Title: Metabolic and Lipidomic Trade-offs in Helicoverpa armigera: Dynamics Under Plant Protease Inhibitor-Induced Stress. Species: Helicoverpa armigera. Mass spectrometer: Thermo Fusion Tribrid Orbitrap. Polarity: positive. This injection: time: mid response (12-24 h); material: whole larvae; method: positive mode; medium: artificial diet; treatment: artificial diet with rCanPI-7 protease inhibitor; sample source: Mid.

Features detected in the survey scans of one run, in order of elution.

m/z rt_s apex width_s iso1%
898.728 1029 1.3e5 57 60
1085.022 1030 2.4e5 15 75
707.492 1030 1.5e5 77 -
685.436 1030 1.4e5 74 -
1032.991 1030 1.4e5 17 79
682.807 1030 1.2e5 90 -
412.853 1030 8.1e4 94 -
410.856 1032 1.3e5 92 -
750.794 1032 1.2e5 85 -
546.831 1032 1.1e5 96 -
1063.962 1032 9.5e4 18 74
593.599 1032 6.1e4 118 47
406.329 1034 3.3e5 85 -
1059.006 1034 3.1e5 15 80
1111.038 1034 2.7e5 15 86
1066.953 1034 2.3e5 17 85
1099.037 1034 1.9e5 24 71
1074.025 1034 1.0e5 24 -
1089.977 1034 7.6e4 18 83
1115.993 1034 7.1e4 11 89
480.841 1034 6.3e4 98 -
1071.909 1034 6.1e4 26 70
684.803 1038 8.0e4 94 -
752.791 1040 8.1e4 96 -
354.895 1040 6.1e4 105 -
614.819 1041 1.3e5 94 -
1125.053 1041 7.2e4 20 103
1073.021 1043 1.6e5 26 -
413.266 1043 1.4e5 77 -
407.332 1043 9.0e4 79 -
886.768 1043 9.0e4 81 -
616.816 1043 7.8e4 94 -
708.496 1043 7.7e4 74 -
548.828 1045 7.8e4 77 -
529.328 1047 8.4e4 51 -
686.440 1047 6.4e4 75 -
1048.010 1049 8.1e4 16 46
352.898 1051 1.9e5 109 -
954.757 1051 9.4e4 83 -
1090.732 1051 7.4e4 72 -
818.782 1052 1.2e5 77 26
956.754 1052 7.3e4 64 -
1022.745 1054 7.9e4 75 42
1158.719 1054 6.0e4 66 -
577.367 1056 1.7e5 33 -
621.394 1058 1.2e5 24 63
599.882 1058 9.5e4 22 -
794.817 1058 8.3e4 35 -
643.407 1060 7.5e4 20 79
665.420 1060 6.9e4 17 59
